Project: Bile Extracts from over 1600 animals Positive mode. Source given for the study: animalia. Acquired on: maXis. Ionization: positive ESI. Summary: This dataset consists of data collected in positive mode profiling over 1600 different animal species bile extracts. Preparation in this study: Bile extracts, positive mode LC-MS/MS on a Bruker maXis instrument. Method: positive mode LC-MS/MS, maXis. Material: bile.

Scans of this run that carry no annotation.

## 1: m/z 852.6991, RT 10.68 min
852.695 = 1.00, 850.685 = 0.10, 850.516 = 0.02, 849.669 = 0.04, 848.648 = 0.03, 788.514 = 0.03, 786.491 = 0.03, 785.500 = 0.13, 784.487 = 0.19, 784.296 = 0.03, 783.569 = 0.03, 725.540 = 0.05, 666.478 = 0.07, 542.494 = 0.04, 437.183 = 0.03, 362.918 = 0.06, 226.960 = 0.04, 167.985 = 0.03

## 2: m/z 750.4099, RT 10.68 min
712.381 = 0.17, 712.328 = 0.05, 711.373 = 0.46, 710.374 = 0.51, 710.285 = 0.13, 709.379 = 1.00, 709.217 = 0.04, 695.361 = 0.05, 693.352 = 0.04, 693.290 = 0.03, 617.506 = 0.04, 616.548 = 0.09, 545.273 = 0.05, 544.272 = 0.10, 270.967 = 0.04, 226.957 = 0.11, 216.926 = 0.04, 185.117 = 0.03

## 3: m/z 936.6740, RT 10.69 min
871.695 = 0.04, 870.707 = 0.17, 870.634 = 0.07, 869.685 = 0.51, 869.487 = 0.04, 868.685 = 1.00, 868.582 = 0.17, 868.478 = 0.03, 785.478 = 0.04, 668.602 = 0.05, 666.482 = 0.04, 326.062 = 0.18, 322.960 = 0.03, 311.302 = 0.03, 290.042 = 0.10, 226.953 = 0.21, 206.011 = 0.04, 158.960 = 0.04

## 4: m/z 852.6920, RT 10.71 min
852.692 = 1.00, 850.682 = 0.07, 850.624 = 0.07, 850.574 = 0.02, 786.498 = 0.03, 785.487 = 0.05, 785.402 = 0.02, 784.480 = 0.15, 725.575 = 0.02, 667.464 = 0.02, 666.472 = 0.04, 542.481 = 0.05, 542.412 = 0.02, 430.893 = 0.02, 243.940 = 0.02, 226.953 = 0.07, 216.918 = 0.02, 184.079 = 0.03

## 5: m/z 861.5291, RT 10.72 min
792.488 = 0.09, 727.591 = 0.13, 727.539 = 0.15, 726.561 = 0.23, 726.520 = 0.20, 725.552 = 0.86, 725.450 = 0.08, 725.359 = 0.09, 668.473 = 0.14, 667.488 = 0.61, 667.437 = 0.09, 666.487 = 0.89, 543.482 = 0.37, 542.496 = 1.00, 226.952 = 0.19, 216.925 = 0.12, 200.963 = 0.08, 146.980 = 0.15

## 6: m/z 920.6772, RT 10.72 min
918.645 = 0.05, 917.667 = 0.14, 917.218 = 0.06, 855.669 = 0.05, 854.703 = 0.13, 854.603 = 0.05, 853.687 = 0.46, 852.692 = 1.00, 852.542 = 0.09, 851.678 = 0.10, 850.681 = 0.21, 785.489 = 0.11, 784.474 = 0.23, 784.372 = 0.06, 725.532 = 0.05, 542.484 = 0.09, 362.917 = 0.04, 226.948 = 0.06

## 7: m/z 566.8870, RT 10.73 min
565.333 = 0.08, 312.320 = 0.06, 310.310 = 0.07, 294.952 = 0.07, 294.926 = 0.06, 285.300 = 0.08, 284.279 = 0.06, 282.283 = 0.14, 277.067 = 0.05, 228.962 = 0.08, 226.954 = 1.00, 226.893 = 0.06, 158.966 = 0.80, 158.935 = 0.12, 153.129 = 0.08

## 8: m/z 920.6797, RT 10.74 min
918.626 = 0.08, 917.650 = 0.09, 854.698 = 0.12, 853.693 = 0.47, 852.694 = 1.00, 852.596 = 0.14, 852.536 = 0.06, 851.682 = 0.25, 850.671 = 0.21, 850.583 = 0.08, 785.500 = 0.13, 784.484 = 0.21, 726.548 = 0.06, 725.548 = 0.15, 667.475 = 0.07, 666.486 = 0.17, 542.483 = 0.06, 226.950 = 0.12

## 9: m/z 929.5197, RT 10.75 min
869.660 = 0.09, 868.662 = 0.11, 727.573 = 0.13, 726.554 = 0.55, 725.560 = 1.00, 725.461 = 0.21, 725.404 = 0.09, 669.608 = 0.07, 667.492 = 0.38, 666.476 = 0.48, 544.491 = 0.06, 542.472 = 0.28, 300.286 = 0.06, 228.039 = 0.07, 227.951 = 0.06, 226.955 = 0.30, 158.964 = 0.16, 146.979 = 0.14

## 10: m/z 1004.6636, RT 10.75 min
870.691 = 0.18, 869.689 = 0.54, 869.581 = 0.07, 868.691 = 1.00, 868.585 = 0.21, 868.349 = 0.12, 852.649 = 0.08, 836.616 = 0.06, 725.557 = 0.07, 668.583 = 0.07, 666.499 = 0.09, 362.922 = 0.06, 294.944 = 0.08, 294.897 = 0.06, 243.942 = 0.07, 226.953 = 0.18, 200.959 = 0.08, 158.970 = 0.13

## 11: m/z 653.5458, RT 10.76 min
653.551 = 1.00, 651.532 = 0.08, 625.573 = 0.06, 624.571 = 0.04, 544.222 = 0.05, 378.338 = 0.04, 243.921 = 0.05, 226.953 = 0.15, 176.070 = 0.04, 158.970 = 0.06

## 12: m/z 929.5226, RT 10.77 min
868.717 = 0.11, 728.531 = 0.08, 727.553 = 0.16, 726.560 = 0.44, 725.563 = 1.00, 725.443 = 0.16, 725.396 = 0.09, 668.414 = 0.08, 667.497 = 0.31, 667.416 = 0.09, 666.479 = 0.71, 666.341 = 0.08, 543.492 = 0.15, 542.480 = 0.23, 542.433 = 0.13, 226.952 = 0.36, 158.972 = 0.14, 146.981 = 0.10

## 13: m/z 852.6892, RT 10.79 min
852.685 = 1.00, 850.673 = 0.92, 850.266 = 0.03, 785.514 = 0.09, 785.469 = 0.06, 785.409 = 0.03, 785.359 = 0.03, 784.495 = 0.16, 784.435 = 0.06, 725.550 = 0.06, 666.498 = 0.03, 666.448 = 0.03, 653.534 = 0.03, 542.494 = 0.03, 349.200 = 0.03, 243.940 = 0.03, 226.954 = 0.05, 167.982 = 0.03

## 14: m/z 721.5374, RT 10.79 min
667.492 = 0.07, 667.455 = 0.05, 666.483 = 0.68, 666.371 = 0.07, 655.548 = 0.12, 654.544 = 0.47, 653.543 = 0.93, 653.388 = 0.06, 543.472 = 0.06, 542.479 = 1.00, 502.497 = 0.09, 377.260 = 0.05, 361.261 = 0.06, 243.943 = 0.08, 226.953 = 0.16, 200.959 = 0.05, 175.041 = 0.07, 146.983 = 0.24

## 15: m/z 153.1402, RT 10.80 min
153.140 = 1.00, 140.870 = 0.06, 125.107 = 0.15, 111.092 = 0.10, 96.086 = 0.05

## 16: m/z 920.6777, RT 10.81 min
918.635 = 0.10, 917.658 = 0.08, 854.705 = 0.12, 854.663 = 0.08, 853.692 = 0.32, 852.687 = 0.73, 852.541 = 0.17, 851.673 = 0.64, 851.533 = 0.08, 850.668 = 1.00, 850.535 = 0.12, 785.490 = 0.12, 784.487 = 0.22, 725.569 = 0.08, 666.458 = 0.07, 226.954 = 0.41, 158.965 = 0.15, 146.984 = 0.07

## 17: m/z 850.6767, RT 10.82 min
850.678 = 1.00, 848.674 = 0.04, 785.484 = 0.05, 784.497 = 0.13, 784.459 = 0.09, 784.395 = 0.04, 726.514 = 0.02, 689.570 = 0.02, 666.645 = 0.02, 666.481 = 0.04, 666.439 = 0.02, 543.508 = 0.02, 542.491 = 0.03, 528.252 = 0.02, 301.189 = 0.02, 265.248 = 0.02, 226.953 = 0.07, 158.960 = 0.04

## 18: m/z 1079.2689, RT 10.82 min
1079.273 = 1.00, 1077.265 = 0.93, 1077.092 = 0.09, 1077.001 = 0.05, 872.662 = 0.03, 810.606 = 0.03, 725.562 = 0.08, 373.099 = 0.05, 371.099 = 0.07, 359.031 = 0.04, 357.069 = 0.07, 356.062 = 0.05, 355.062 = 0.05, 300.087 = 0.04, 299.060 = 0.04, 226.955 = 0.09, 223.066 = 0.03, 216.926 = 0.04

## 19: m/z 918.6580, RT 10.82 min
918.669 = 0.05, 916.632 = 0.07, 915.649 = 0.06, 872.658 = 0.07, 853.700 = 0.20, 852.692 = 0.46, 852.494 = 0.04, 851.673 = 0.52, 850.678 = 1.00, 850.531 = 0.12, 785.485 = 0.06, 784.500 = 0.10, 784.437 = 0.04, 725.449 = 0.04, 666.475 = 0.05, 362.921 = 0.03, 226.949 = 0.06, 158.966 = 0.04

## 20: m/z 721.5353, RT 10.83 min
718.599 = 0.07, 685.432 = 0.05, 667.462 = 0.05, 666.479 = 0.70, 654.551 = 0.28, 654.465 = 0.07, 653.540 = 0.82, 653.459 = 0.09, 653.391 = 0.05, 543.506 = 0.11, 542.492 = 1.00, 542.402 = 0.06, 542.338 = 0.09, 244.977 = 0.10, 243.938 = 0.05, 226.950 = 0.11, 226.926 = 0.07, 146.983 = 0.28

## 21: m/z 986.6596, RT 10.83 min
984.701 = 0.05, 854.696 = 0.07, 853.693 = 0.17, 853.541 = 0.05, 852.688 = 0.44, 852.492 = 0.06, 851.682 = 0.61, 851.600 = 0.10, 850.673 = 1.00, 850.511 = 0.09, 785.487 = 0.11, 784.487 = 0.16, 726.530 = 0.06, 725.574 = 0.08, 362.925 = 0.07, 226.954 = 0.19, 216.929 = 0.10, 158.963 = 0.08

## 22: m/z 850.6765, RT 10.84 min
850.677 = 1.00, 848.629 = 0.01, 785.504 = 0.02, 785.456 = 0.02, 784.478 = 0.07, 784.390 = 0.01, 726.585 = 0.01, 725.575 = 0.01, 688.641 = 0.01, 669.495 = 0.01, 666.497 = 0.02, 542.486 = 0.01, 463.212 = 0.01, 384.386 = 0.01, 300.287 = 0.01, 282.285 = 0.01, 226.960 = 0.02, 146.980 = 0.01

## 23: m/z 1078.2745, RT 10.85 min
1078.265 = 1.00, 725.547 = 0.05, 446.128 = 0.04, 430.062 = 0.04, 429.083 = 0.05, 373.099 = 0.06, 372.095 = 0.05, 371.102 = 0.12, 361.022 = 0.06, 359.033 = 0.07, 358.046 = 0.04, 357.068 = 0.18, 356.067 = 0.14, 355.063 = 0.16, 299.068 = 0.04, 299.045 = 0.06, 239.100 = 0.04, 226.960 = 0.10

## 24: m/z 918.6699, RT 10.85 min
918.673 = 0.05, 916.666 = 0.02, 915.646 = 0.03, 853.690 = 0.10, 853.548 = 0.03, 852.690 = 0.30, 851.684 = 0.63, 851.553 = 0.04, 850.676 = 1.00, 785.482 = 0.03, 784.494 = 0.09, 784.407 = 0.04, 725.548 = 0.04, 666.476 = 0.04, 542.493 = 0.02, 505.297 = 0.02, 226.951 = 0.04, 158.968 = 0.04

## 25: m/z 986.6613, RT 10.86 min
853.704 = 0.14, 852.688 = 0.28, 852.569 = 0.05, 852.447 = 0.04, 851.673 = 0.56, 851.561 = 0.07, 851.524 = 0.08, 851.445 = 0.04, 850.673 = 1.00, 849.877 = 0.03, 785.493 = 0.05, 784.487 = 0.14, 726.553 = 0.04, 725.503 = 0.06, 667.464 = 0.04, 666.461 = 0.04, 430.916 = 0.03, 226.954 = 0.13

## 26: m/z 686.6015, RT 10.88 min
686.599 = 1.00, 684.648 = 0.04, 626.595 = 0.15, 621.538 = 0.04, 620.507 = 0.12, 619.516 = 0.37, 619.372 = 0.04, 616.550 = 0.06, 365.346 = 0.11, 364.332 = 0.15, 362.315 = 0.05, 359.013 = 0.05, 317.208 = 0.17, 317.160 = 0.08, 263.260 = 0.06, 226.944 = 0.05, 158.970 = 0.04, 109.109 = 0.06

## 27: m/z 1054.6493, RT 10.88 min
873.668 = 0.16, 873.611 = 0.10, 872.659 = 0.16, 853.705 = 0.09, 853.636 = 0.11, 852.669 = 0.32, 852.532 = 0.07, 851.677 = 0.73, 851.532 = 0.09, 850.677 = 1.00, 850.620 = 0.38, 850.558 = 0.09, 784.479 = 0.10, 725.561 = 0.08, 725.535 = 0.07, 667.448 = 0.09, 226.954 = 0.30, 158.969 = 0.07

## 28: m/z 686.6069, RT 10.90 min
686.603 = 1.00, 684.668 = 0.10, 628.618 = 0.11, 627.594 = 0.06, 626.591 = 0.09, 621.530 = 0.06, 620.539 = 0.19, 620.500 = 0.15, 619.520 = 0.34, 619.481 = 0.19, 619.411 = 0.05, 617.526 = 0.07, 365.323 = 0.06, 364.324 = 0.21, 317.201 = 0.26, 281.285 = 0.12, 123.124 = 0.06, 111.123 = 0.06

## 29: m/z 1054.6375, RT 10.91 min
874.644 = 0.05, 873.655 = 0.06, 872.641 = 0.25, 853.691 = 0.06, 853.565 = 0.04, 852.691 = 0.20, 851.673 = 0.62, 851.605 = 0.20, 851.483 = 0.05, 850.662 = 1.00, 784.457 = 0.04, 726.552 = 0.04, 725.551 = 0.16, 362.922 = 0.06, 295.090 = 0.05, 226.952 = 0.35, 216.923 = 0.06, 216.898 = 0.05

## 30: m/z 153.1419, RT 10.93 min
153.139 = 1.00, 151.137 = 0.05, 125.110 = 0.08, 96.083 = 0.22

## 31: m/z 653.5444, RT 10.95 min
653.547 = 1.00, 596.518 = 0.02, 244.944 = 0.02, 158.966 = 0.04

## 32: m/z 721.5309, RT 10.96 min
666.479 = 0.15, 655.560 = 0.11, 654.548 = 0.38, 654.416 = 0.04, 653.547 = 1.00, 653.363 = 0.03, 653.324 = 0.03, 542.490 = 0.30, 542.389 = 0.03, 349.206 = 0.03, 349.182 = 0.03, 146.985 = 0.06

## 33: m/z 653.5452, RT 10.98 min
653.548 = 1.00, 382.955 = 0.01, 226.963 = 0.01, 226.941 = 0.01

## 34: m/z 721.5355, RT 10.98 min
667.482 = 0.03, 666.479 = 0.10, 655.553 = 0.12, 654.551 = 0.48, 653.549 = 1.00, 653.400 = 0.07, 542.491 = 0.16, 349.210 = 0.04, 146.984 = 0.05

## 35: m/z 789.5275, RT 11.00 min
725.555 = 0.22, 725.479 = 0.06, 667.489 = 0.07, 666.480 = 0.19, 657.606 = 0.05, 656.578 = 0.03, 656.535 = 0.03, 655.544 = 0.16, 655.497 = 0.05, 654.548 = 0.40, 654.372 = 0.03, 653.550 = 1.00, 653.361 = 0.05, 542.492 = 0.22, 542.432 = 0.05, 184.074 = 0.17, 163.024 = 0.03, 161.993 = 0.03

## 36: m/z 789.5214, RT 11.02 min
785.490 = 0.05, 725.552 = 0.16, 667.486 = 0.06, 666.485 = 0.28, 660.567 = 0.04, 655.562 = 0.14, 655.518 = 0.05, 655.453 = 0.10, 654.559 = 0.39, 653.550 = 1.00, 648.502 = 0.06, 647.486 = 0.08, 543.506 = 0.04, 542.488 = 0.20, 226.950 = 0.07, 184.075 = 0.28, 164.015 = 0.06, 146.979 = 0.06

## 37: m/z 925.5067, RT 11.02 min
854.694 = 0.04, 854.654 = 0.04, 853.698 = 0.09, 785.495 = 0.04, 726.550 = 0.07, 725.559 = 0.19, 667.501 = 0.04, 666.492 = 0.10, 654.555 = 0.06, 654.484 = 0.04, 653.542 = 0.05, 542.486 = 0.05, 333.085 = 0.04, 294.902 = 0.05, 227.959 = 0.07, 226.952 = 1.00, 158.964 = 0.31, 158.940 = 0.06

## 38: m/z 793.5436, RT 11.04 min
727.571 = 0.10, 726.551 = 0.31, 725.555 = 0.58, 725.518 = 0.41, 667.476 = 0.33, 666.481 = 1.00, 661.610 = 0.12, 660.590 = 0.27, 656.576 = 0.09, 654.553 = 0.28, 653.551 = 0.31, 543.487 = 0.40, 542.493 = 0.90, 542.388 = 0.12, 226.953 = 0.14, 184.073 = 0.09, 162.039 = 0.08, 146.982 = 0.26

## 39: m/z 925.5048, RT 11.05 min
855.671 = 0.06, 854.712 = 0.10, 853.705 = 0.12, 853.579 = 0.07, 726.579 = 0.06, 726.503 = 0.05, 725.545 = 0.23, 725.467 = 0.09, 725.415 = 0.06, 666.481 = 0.21, 653.559 = 0.09, 543.488 = 0.06, 542.489 = 0.14, 542.416 = 0.06, 362.897 = 0.06, 227.959 = 0.09, 226.951 = 1.00, 158.966 = 0.44

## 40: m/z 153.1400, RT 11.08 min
153.139 = 1.00, 125.107 = 0.14, 112.103 = 0.06, 111.096 = 0.09

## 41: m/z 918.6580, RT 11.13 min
918.663 = 0.11, 916.642 = 0.05, 872.664 = 0.04, 853.668 = 0.05, 852.677 = 0.26, 852.558 = 0.05, 851.672 = 0.60, 850.666 = 1.00, 784.475 = 0.15, 725.551 = 0.06, 669.464 = 0.04, 369.163 = 0.04, 294.943 = 0.06, 270.980 = 0.06, 226.951 = 0.85, 216.916 = 0.04, 158.965 = 0.33, 100.097 = 0.04

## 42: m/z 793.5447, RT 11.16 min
727.561 = 0.08, 726.556 = 0.27, 725.548 = 0.54, 668.478 = 0.13, 667.479 = 0.37, 666.482 = 1.00, 666.403 = 0.11, 660.590 = 0.14, 660.549 = 0.14, 656.613 = 0.10, 654.559 = 0.08, 653.536 = 0.08, 543.482 = 0.33, 542.489 = 0.79, 542.437 = 0.28, 542.374 = 0.08, 226.952 = 0.12, 146.981 = 0.16

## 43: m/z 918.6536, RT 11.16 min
918.663 = 0.08, 854.681 = 0.04, 853.686 = 0.08, 852.674 = 0.13, 852.537 = 0.05, 851.671 = 0.63, 851.512 = 0.05, 850.675 = 1.00, 850.567 = 0.16, 850.219 = 0.04, 786.473 = 0.04, 785.496 = 0.06, 784.477 = 0.12, 369.175 = 0.06, 294.937 = 0.04, 226.949 = 0.64, 158.963 = 0.28, 135.008 = 0.04

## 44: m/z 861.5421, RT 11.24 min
727.566 = 0.10, 726.570 = 0.25, 725.559 = 0.60, 725.433 = 0.07, 668.437 = 0.07, 667.487 = 0.34, 666.482 = 1.00, 666.343 = 0.07, 543.470 = 0.26, 542.489 = 0.63, 387.256 = 0.06, 314.996 = 0.07, 298.024 = 0.06, 226.947 = 0.30, 158.965 = 0.09, 158.943 = 0.09, 147.013 = 0.08, 146.959 = 0.10

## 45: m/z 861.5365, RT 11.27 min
727.567 = 0.17, 727.521 = 0.08, 726.555 = 0.32, 725.559 = 0.94, 668.516 = 0.11, 668.480 = 0.15, 667.484 = 0.56, 666.481 = 1.00, 666.399 = 0.12, 544.489 = 0.09, 543.496 = 0.27, 542.491 = 1.00, 542.365 = 0.08, 362.922 = 0.09, 227.087 = 0.08, 226.953 = 0.14, 200.957 = 0.08, 146.984 = 0.29

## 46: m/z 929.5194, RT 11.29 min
866.700 = 0.07, 864.686 = 0.15, 727.544 = 0.16, 726.570 = 0.30, 726.489 = 0.11, 725.559 = 1.00, 725.397 = 0.08, 667.490 = 0.19, 667.441 = 0.06, 666.479 = 0.54, 543.505 = 0.12, 543.465 = 0.12, 542.492 = 0.32, 362.932 = 0.06, 315.002 = 0.11, 226.955 = 0.37, 216.922 = 0.07, 158.965 = 0.13

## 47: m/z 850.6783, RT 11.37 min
850.671 = 1.00, 848.650 = 0.04, 786.482 = 0.04, 785.508 = 0.08, 785.460 = 0.07, 784.483 = 0.29, 784.374 = 0.06, 736.820 = 0.04, 726.555 = 0.05, 667.470 = 0.06, 542.465 = 0.06, 525.270 = 0.04, 516.145 = 0.04, 430.907 = 0.08, 242.830 = 0.04, 226.952 = 0.22, 158.962 = 0.13, 146.985 = 0.04

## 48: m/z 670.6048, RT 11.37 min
670.606 = 1.00, 668.410 = 0.04, 667.306 = 0.05, 603.528 = 0.07, 601.555 = 0.05, 270.972 = 0.04, 244.983 = 0.04, 226.953 = 0.17, 216.927 = 0.04, 158.960 = 0.06, 134.994 = 0.06, 95.089 = 0.04

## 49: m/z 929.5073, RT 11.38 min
927.213 = 0.10, 865.698 = 0.11, 864.720 = 0.13, 792.476 = 0.09, 727.548 = 0.13, 726.546 = 0.40, 726.457 = 0.07, 725.549 = 1.00, 725.407 = 0.08, 667.473 = 0.16, 666.486 = 0.59, 543.498 = 0.22, 542.493 = 0.42, 518.963 = 0.06, 270.962 = 0.06, 226.955 = 0.40, 200.953 = 0.07, 158.970 = 0.11

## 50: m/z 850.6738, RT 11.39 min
850.678 = 1.00, 848.683 = 0.06, 785.484 = 0.12, 784.493 = 0.27, 725.487 = 0.04, 667.428 = 0.04, 666.484 = 0.06, 666.463 = 0.05, 542.495 = 0.05, 463.218 = 0.06, 430.907 = 0.07, 420.884 = 0.05, 362.923 = 0.07, 306.999 = 0.05, 302.982 = 0.05, 226.955 = 0.30, 200.955 = 0.09, 158.955 = 0.09

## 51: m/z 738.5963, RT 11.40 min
674.609 = 0.17, 672.628 = 0.08, 672.530 = 0.05, 671.614 = 0.46, 671.531 = 0.11, 670.611 = 1.00, 670.399 = 0.06, 600.528 = 0.06, 600.491 = 0.06, 599.503 = 0.09, 314.284 = 0.08, 313.262 = 0.05, 239.234 = 0.07, 226.953 = 0.34, 176.069 = 0.06, 173.026 = 0.05, 158.964 = 0.07, 134.011 = 0.08

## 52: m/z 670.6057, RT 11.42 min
670.609 = 1.00, 603.536 = 0.01, 312.274 = 0.02, 311.295 = 0.02, 264.279 = 0.02, 226.954 = 0.04, 158.970 = 0.02, 154.982 = 0.02

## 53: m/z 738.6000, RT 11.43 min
674.606 = 0.21, 673.631 = 0.03, 672.624 = 0.14, 672.554 = 0.07, 671.606 = 0.45, 671.483 = 0.05, 670.610 = 1.00, 670.431 = 0.04, 603.556 = 0.03, 600.473 = 0.03, 599.503 = 0.13, 313.261 = 0.05, 270.950 = 0.03, 239.241 = 0.03, 239.092 = 0.04, 226.954 = 0.15, 184.069 = 0.03, 137.132 = 0.03

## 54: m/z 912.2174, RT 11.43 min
912.219 = 1.00, 431.088 = 0.26, 361.015 = 0.31, 360.030 = 0.22, 359.031 = 0.26, 357.060 = 0.27, 356.080 = 0.18, 355.061 = 0.25, 300.054 = 0.23, 299.062 = 0.28, 285.010 = 0.14, 240.090 = 0.24, 239.085 = 0.36, 226.950 = 0.52, 225.049 = 0.18, 221.084 = 0.14, 167.053 = 0.15, 158.964 = 0.17

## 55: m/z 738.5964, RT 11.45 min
674.604 = 0.12, 674.522 = 0.04, 673.606 = 0.02, 672.623 = 0.12, 672.553 = 0.03, 671.612 = 0.50, 670.605 = 1.00, 601.562 = 0.02, 599.513 = 0.02, 599.472 = 0.04, 313.273 = 0.06, 226.951 = 0.06, 158.965 = 0.03

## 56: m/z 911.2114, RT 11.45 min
911.220 = 1.00, 432.091 = 0.17, 431.074 = 0.18, 430.095 = 0.22, 429.080 = 0.19, 361.024 = 0.23, 359.026 = 0.26, 357.066 = 0.19, 356.060 = 0.16, 355.068 = 0.26, 301.056 = 0.20, 300.056 = 0.20, 299.062 = 0.34, 240.091 = 0.20, 239.095 = 0.51, 226.951 = 0.36, 225.042 = 0.20, 167.056 = 0.31

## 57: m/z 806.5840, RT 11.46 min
675.609 = 0.02, 674.609 = 0.17, 674.508 = 0.03, 672.612 = 0.09, 672.469 = 0.02, 671.607 = 0.42, 671.496 = 0.03, 670.610 = 1.00, 670.460 = 0.05, 670.424 = 0.03, 430.918 = 0.03, 270.966 = 0.03, 226.954 = 0.09, 158.969 = 0.02, 146.980 = 0.05

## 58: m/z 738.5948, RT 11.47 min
674.600 = 0.13, 672.622 = 0.08, 671.612 = 0.50, 670.610 = 1.00, 670.456 = 0.03, 670.407 = 0.03, 600.512 = 0.02, 599.505 = 0.02, 226.950 = 0.06

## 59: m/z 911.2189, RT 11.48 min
911.212 = 1.00, 431.088 = 0.16, 430.090 = 0.16, 429.093 = 0.28, 361.029 = 0.20, 360.032 = 0.26, 359.025 = 0.33, 357.072 = 0.22, 357.046 = 0.14, 356.072 = 0.41, 355.070 = 0.24, 301.060 = 0.18, 299.056 = 0.31, 239.094 = 0.56, 226.952 = 0.43, 225.041 = 0.33, 169.052 = 0.17, 167.056 = 0.24

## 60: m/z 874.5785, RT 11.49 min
810.454 = 0.03, 674.598 = 0.03, 671.596 = 0.06, 670.601 = 0.19, 666.475 = 0.02, 362.924 = 0.03, 300.099 = 0.02, 270.985 = 0.02, 226.951 = 1.00, 159.973 = 0.03, 158.965 = 0.85, 146.985 = 0.02

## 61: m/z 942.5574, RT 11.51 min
810.494 = 0.02, 671.615 = 0.07, 671.576 = 0.04, 670.609 = 0.09, 670.576 = 0.11, 430.909 = 0.02, 294.933 = 0.09, 227.956 = 0.06, 226.951 = 1.00, 226.856 = 0.02, 158.964 = 0.27

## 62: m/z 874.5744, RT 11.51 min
810.485 = 0.04, 671.612 = 0.09, 670.605 = 0.26, 670.551 = 0.05, 670.418 = 0.03, 495.263 = 0.03, 227.952 = 0.05, 226.951 = 1.00, 226.886 = 0.04, 208.921 = 0.03, 158.965 = 0.75, 146.979 = 0.03, 108.989 = 0.03

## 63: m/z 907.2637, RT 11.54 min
498.897 = 0.15, 430.914 = 0.31, 430.075 = 0.20, 429.085 = 0.52, 362.922 = 0.41, 361.024 = 0.14, 360.025 = 0.17, 359.031 = 0.57, 356.074 = 0.28, 355.068 = 0.80, 300.063 = 0.17, 299.059 = 0.69, 240.097 = 0.15, 239.098 = 0.90, 226.951 = 1.00, 225.042 = 0.36, 167.057 = 0.33, 158.964 = 0.20

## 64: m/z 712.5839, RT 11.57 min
647.589 = 0.06, 646.585 = 0.06, 645.599 = 0.41, 645.482 = 0.10, 644.594 = 1.00, 644.494 = 0.13, 373.227 = 0.05, 373.198 = 0.06, 366.868 = 0.05, 306.883 = 0.08, 239.100 = 0.05, 239.073 = 0.05, 226.953 = 0.15, 198.960 = 0.05, 184.073 = 0.07, 133.028 = 0.05

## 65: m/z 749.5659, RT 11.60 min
711.387 = 0.06, 710.364 = 0.07, 709.384 = 0.10, 683.585 = 0.07, 682.589 = 0.54, 681.581 = 1.00, 681.482 = 0.07, 546.949 = 0.05, 545.227 = 0.06, 544.269 = 0.21, 544.226 = 0.12, 270.969 = 0.24, 269.998 = 0.06, 226.952 = 0.34, 202.988 = 0.06, 158.970 = 0.09, 135.002 = 0.17, 116.064 = 0.06

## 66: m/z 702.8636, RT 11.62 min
362.923 = 0.04, 294.937 = 0.05, 226.951 = 0.35, 185.075 = 0.06, 184.073 = 1.00, 158.964 = 0.12

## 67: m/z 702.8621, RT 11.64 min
362.918 = 0.03, 294.937 = 0.02, 226.951 = 0.38, 185.077 = 0.07, 184.074 = 1.00, 158.966 = 0.14

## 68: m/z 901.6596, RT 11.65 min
901.665 = 1.00, 725.514 = 0.04, 543.497 = 0.04, 493.884 = 0.04, 474.939 = 0.04, 430.903 = 0.04, 429.094 = 0.06, 362.927 = 0.06, 359.023 = 0.09, 355.076 = 0.09, 294.937 = 0.05, 270.973 = 0.11, 239.099 = 0.05, 226.951 = 0.26, 226.912 = 0.07, 162.042 = 0.04, 158.955 = 0.07, 156.994 = 0.04

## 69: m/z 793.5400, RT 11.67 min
727.561 = 0.08, 726.555 = 0.38, 725.562 = 0.67, 725.473 = 0.22, 668.476 = 0.06, 667.471 = 0.45, 666.481 = 0.91, 666.408 = 0.25, 544.507 = 0.12, 544.456 = 0.07, 543.490 = 0.32, 542.485 = 1.00, 464.222 = 0.06, 226.950 = 0.13, 218.923 = 0.06, 184.072 = 0.08, 158.966 = 0.18, 146.985 = 0.30

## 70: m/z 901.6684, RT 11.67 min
901.672 = 1.00, 722.150 = 0.04, 526.237 = 0.04, 498.906 = 0.04, 430.900 = 0.05, 423.947 = 0.04, 415.041 = 0.06, 362.929 = 0.05, 362.876 = 0.04, 355.081 = 0.05, 355.048 = 0.06, 243.939 = 0.06, 239.091 = 0.06, 239.009 = 0.04, 226.952 = 0.32, 200.949 = 0.04, 158.966 = 0.07, 137.107 = 0.04

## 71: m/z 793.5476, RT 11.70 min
727.558 = 0.09, 726.566 = 0.31, 725.558 = 0.69, 725.436 = 0.06, 667.480 = 0.30, 667.437 = 0.17, 667.381 = 0.06, 666.478 = 1.00, 544.490 = 0.11, 543.493 = 0.31, 542.485 = 0.86, 502.504 = 0.09, 270.974 = 0.08, 226.953 = 0.11, 167.983 = 0.06, 158.964 = 0.15, 146.984 = 0.20, 135.006 = 0.07

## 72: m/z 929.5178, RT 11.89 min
864.699 = 0.08, 728.551 = 0.10, 727.508 = 0.07, 726.557 = 0.29, 726.482 = 0.14, 725.544 = 1.00, 668.494 = 0.07, 667.477 = 0.28, 666.485 = 0.54, 666.412 = 0.21, 666.351 = 0.07, 543.485 = 0.15, 542.497 = 0.22, 542.428 = 0.09, 447.882 = 0.07, 270.974 = 0.08, 226.951 = 0.22, 146.984 = 0.09

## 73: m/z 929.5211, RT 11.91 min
727.572 = 0.10, 727.489 = 0.06, 726.565 = 0.61, 726.463 = 0.06, 725.560 = 1.00, 668.484 = 0.09, 667.483 = 0.21, 667.432 = 0.14, 666.472 = 0.57, 543.484 = 0.21, 542.491 = 0.29, 542.449 = 0.11, 498.887 = 0.06, 362.931 = 0.14, 362.897 = 0.07, 270.981 = 0.11, 226.955 = 0.39, 158.962 = 0.07

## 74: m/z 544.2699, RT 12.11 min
544.266 = 1.00, 542.251 = 0.06, 275.269 = 0.04, 200.949 = 0.10, 135.005 = 0.17
